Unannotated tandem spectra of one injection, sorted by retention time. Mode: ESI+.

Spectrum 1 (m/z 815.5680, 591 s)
815.5687 100
796.5562 1
795.5560 2
738.5068 1
737.5032 3
680.4683 1
679.4647 3
622.4275 1
621.4239 3
564.3823 2
563.3810 3
506.3427 2
505.3391 3
448.3011 1
447.2970 4
389.2538 3
337.1086 1
331.2146 1
313.2003 1
244.1685 1
233.1774 2
215.1473 1
186.1266 3
175.1335 3
157.1230 2
157.1043 2
117.0921 3
115.0776 1

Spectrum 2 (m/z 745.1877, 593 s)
745.1862 100
737.4943 6
680.4509 2
679.4685 4
641.4441 3
621.4232 4
583.4088 6
563.3774 3
554.3679 3
525.8682 4
525.3544 3
505.3459 5
496.8348 4
496.3316 6
467.3129 7
447.2949 5
438.2910 5
409.7729 4
409.2743 2
389.2556 4
338.1091 3
337.1061 3
233.1806 3
215.1492 3
186.1286 4
184.0733 2
175.1349 3
117.0932 5

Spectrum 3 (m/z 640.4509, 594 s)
640.4522 100
337.1073 4
325.1998 4
173.1528 3

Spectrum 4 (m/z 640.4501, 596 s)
640.4518 100
637.4169 1
338.1116 1
337.1075 3
325.1998 1
173.1561 2
115.1140 1

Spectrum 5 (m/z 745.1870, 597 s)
745.1855 100
738.5115 2
737.5046 6
621.4183 3
583.3996 2
525.8557 5
525.3559 8
505.3395 6
496.3318 6
467.3108 8
447.2994 4
438.7971 4
438.2917 8
409.7724 3
409.2699 6
389.2546 4
380.2527 6
371.2430 3
351.2322 3
337.1101 3
313.2080 2
244.1671 2
233.1766 4
215.1481 3
186.1257 4
175.1359 6
157.1038 2
117.0920 4

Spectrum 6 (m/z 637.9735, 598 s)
635.4367 54
634.4319 54
337.1063 58
325.2023 100
173.1555 85
115.1121 74

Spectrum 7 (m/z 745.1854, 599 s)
745.1851 100
738.5103 3
737.5048 5
679.4678 5
621.4203 6
583.9074 4
563.3792 4
554.8834 3
554.3770 6
525.8560 3
525.3575 3
505.3413 5
496.3307 5
467.8135 4
467.3148 4
447.2966 5
438.2942 6
409.2712 5
389.2527 4
380.2498 6
331.2151 3
313.2064 3
215.1495 3
186.1286 3
175.1345 7
157.1037 3
117.0922 6
115.0764 3

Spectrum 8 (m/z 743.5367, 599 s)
737.5026 60
679.4658 71
621.4214 58
612.4097 44
554.3824 62
525.8604 48
525.3545 61
505.3394 32
496.8294 50
496.3329 56
467.8145 50
467.3105 100
447.2965 93
438.7949 33
438.2885 86
409.7785 35
409.2747 38
389.2569 34
380.7518 47
380.2514 43
371.2385 37
337.1108 36
273.1875 36
186.1227 38
175.1334 53
117.0925 94
99.0811 51
87.0462 42

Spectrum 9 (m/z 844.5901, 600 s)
844.5881 100
796.5526 1
795.5465 2
737.5072 5
680.4735 2
679.4668 3
622.4294 2
621.4219 6
564.3885 2
563.3788 6
505.3379 5
447.2966 4
390.2564 1
389.2520 4
371.2498 1
337.1093 2
331.2122 2
313.2019 1
244.1709 1
233.1761 2
215.1477 2
186.1261 4
175.1351 3
157.1254 2
157.1053 2
117.0926 4
99.0816 1
87.0435 1

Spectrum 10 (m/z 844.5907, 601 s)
844.5894 100
796.5501 2
795.5561 2
738.5128 1
737.5071 4
680.4655 2
679.4689 4
621.4212 4
564.3783 1
563.3802 5
506.3328 1
505.3400 4
448.3024 1
447.2956 5
389.2534 4
337.1095 1
331.2080 1
313.1997 1
235.1613 1
233.1738 2
215.1469 2
186.1254 3
175.1332 2
157.1042 3
118.0942 1
117.0922 3
115.0756 2
99.0816 1

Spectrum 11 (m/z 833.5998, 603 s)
830.0646 30
795.5487 26
738.5096 22
737.5077 50
680.4738 20
679.4649 58
622.4227 26
621.4229 62
564.3896 16
563.3792 61
506.3433 23
505.3372 74
448.3007 16
447.2965 73
389.2529 66
371.2456 16
331.2126 19
313.2002 26
233.1759 35
215.1470 16
186.1254 49
175.1341 76
157.1237 31
157.1049 36
117.0915 100
115.0755 28
99.0812 36
81.0324 14

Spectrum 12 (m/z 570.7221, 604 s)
570.7222 100
569.0541 2
568.7238 2
563.3771 5
563.3409 3
525.8621 2
505.3378 4
481.2341 3
447.2915 3
429.2860 2
423.1913 3
389.2574 5
367.1430 3
365.1453 3
337.1063 5
307.1077 4
261.1178 5
251.0510 3
249.0631 5
247.0541 3
209.0314 2
204.0946 4
203.0951 3
175.0712 4
174.0717 9
161.0092 2
155.0776 4
117.0932 3

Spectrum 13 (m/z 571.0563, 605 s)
571.0577 100
563.3821 3
505.3365 3
481.2328 3
447.2999 5
389.2580 4
365.1438 6
337.1049 8
309.1015 3
307.1060 4
261.1148 6
251.0604 5
249.0644 7
247.0503 3
233.1152 5
232.1177 7
209.0324 5
204.0896 3
203.0949 4
175.0707 3
174.0746 3
155.0798 3
117.0928 3

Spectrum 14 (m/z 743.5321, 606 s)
737.5064 95
680.4641 33
679.4666 60
621.4253 50
583.9000 32
563.3797 53
554.3723 64
525.8552 42
525.3575 64
505.3366 62
496.8309 32
496.3398 76
467.8187 40
467.3133 77
447.2938 71
438.2923 97
409.7740 51
409.2623 68
389.2548 65
380.2508 75
371.2441 36
337.1116 42
313.2022 52
233.1749 36
186.1263 100
175.1340 71
157.1233 53
117.0921 74

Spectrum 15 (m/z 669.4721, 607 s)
669.4706 100
371.2448 2
365.1490 2
337.1053 3
286.8898 1
185.1357 2
173.1550 4

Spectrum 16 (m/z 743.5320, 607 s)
737.5035 49
680.4653 31
679.4606 65
621.4258 48
583.4070 42
563.3763 43
554.3748 53
525.8562 37
525.3522 55
505.3394 46
496.8329 39
496.3341 54
467.8170 52
467.3134 100
447.2963 57
438.7948 39
438.2877 86
409.7734 40
409.2742 71
389.2583 59
380.7505 35
371.2421 30
351.2285 39
186.1277 45
175.1328 41
157.1237 32
117.0937 87
99.0806 43

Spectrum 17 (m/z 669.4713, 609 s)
669.4708 100
337.1052 2
268.8736 1
173.1554 4
115.1107 3

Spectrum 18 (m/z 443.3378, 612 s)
443.3392 100
389.1727 5
333.1125 5
294.0385 3
259.0332 3
179.0684 7

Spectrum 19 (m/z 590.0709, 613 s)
590.0706 100
563.3836 5
505.3410 4
503.3138 2
447.2897 3
429.2874 2
423.1955 2
389.2544 2
365.1317 1
347.1406 2
307.0898 1
261.1371 1
249.0677 5
247.0520 2
232.1157 3
209.0346 1
207.0217 1
204.0916 1
203.0952 3
175.1340 2
175.0709 1
174.0739 4
155.0812 4
117.0923 3

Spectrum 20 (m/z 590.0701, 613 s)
590.0704 100
588.0578 2
564.3787 2
563.3828 4
539.2719 2
525.3481 2
505.3373 2
467.3178 1
447.2966 2
409.2737 2
389.2545 3
365.1448 2
337.1054 2
307.1091 2
261.1375 2
249.0654 3
232.1165 5
211.0280 1
209.0345 1
203.0926 4
183.0815 2
175.0739 1
174.0742 5
157.1273 1
155.0784 3
117.0945 2
115.0792 2
99.0815 1

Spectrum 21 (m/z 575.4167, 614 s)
575.4174 100
573.4072 8
563.3798 11
506.3386 6
505.3363 15
503.3324 6
448.3015 10
447.2934 25
445.2805 6
389.2578 17
387.2356 5
371.2456 7
337.1089 24
331.2131 6
313.1935 8
261.1099 14
233.1773 14
224.1708 11
175.1342 22
166.1290 7
157.1234 24
137.1079 13
117.0921 39
115.0762 24
108.0870 16
99.0797 19
87.0443 21
81.0311 8

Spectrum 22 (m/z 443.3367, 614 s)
443.3368 100
441.3233 3
389.1734 6
333.1056 5
315.0975 3
179.0706 6

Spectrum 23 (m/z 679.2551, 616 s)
367.1442 3
366.1424 27
365.1385 100
338.1120 11
337.1073 54

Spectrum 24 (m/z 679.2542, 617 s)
366.1415 22
365.1388 100
365.0720 3
338.1094 10
337.1074 49

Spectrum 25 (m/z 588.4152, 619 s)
586.0497 42
563.3784 93
558.0283 39
505.3462 51
496.3377 43
447.2949 100
409.7659 44
409.2683 45
389.2535 47
380.2528 45
365.1481 69
351.2267 67
342.2233 42
337.1034 67
290.1596 50
261.1377 76
249.0693 43
232.1167 97
211.0291 38
203.0944 90
183.0797 41
175.1370 52
175.0739 65
174.0734 96
155.0812 58
117.0931 59
115.0758 95
99.0812 51

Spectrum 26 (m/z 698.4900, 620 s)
698.4924 100
429.2909 3
173.1569 2
117.0914 2
115.1120 3

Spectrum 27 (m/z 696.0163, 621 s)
233.1644 84
157.1223 97
117.0932 100

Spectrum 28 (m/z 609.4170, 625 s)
609.4173 100
563.3831 3
539.2764 2
505.3320 4
467.3138 3
447.2938 6
438.2864 2
409.7724 2
409.2703 2
389.2517 2
380.2470 2
371.2360 2
365.1451 2
342.2255 2
313.2029 2
307.1086 2
291.2147 2
291.1531 2
247.0465 2
232.1157 4
207.0193 2
204.0900 2
203.0938 3
186.1272 2
175.0736 2
174.0752 2
155.0784 2
117.0898 3

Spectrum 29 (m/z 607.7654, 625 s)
563.3779 100
525.8455 36
525.3577 32
505.3403 96
496.3288 36
467.8174 40
467.3159 58
447.2928 99
438.7968 41
438.2958 47
410.2782 30
409.7740 38
409.2729 36
389.2553 99
380.7520 34
380.2491 90
365.1436 29
313.2045 38
261.1314 37
249.0649 49
232.1175 62
204.0921 29
203.0947 63
186.1272 34
175.1340 69
174.0751 36
155.0806 39
117.0915 74

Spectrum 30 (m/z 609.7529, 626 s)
609.7521 100
564.3785 1
563.3766 3
505.3371 4
496.3329 1
467.3108 2
448.2964 1
447.2936 5
438.7943 1
438.2917 2
409.2710 3
390.2586 1
389.2493 3
380.2500 3
371.2445 1
331.2085 1
313.2008 2
307.0995 1
261.1357 1
249.0647 2
232.1164 1
204.0931 1
203.0918 2
186.1251 2
175.1366 2
174.0748 3
117.0910 2
115.0752 2

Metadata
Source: Homo sapiens
Instrument: maXis
Preparation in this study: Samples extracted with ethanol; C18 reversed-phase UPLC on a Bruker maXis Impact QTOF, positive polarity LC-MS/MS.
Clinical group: healthy late preterm infant
Method: C18 RP-UPLC maXis Impact positive mode
Material: oral cavity swab
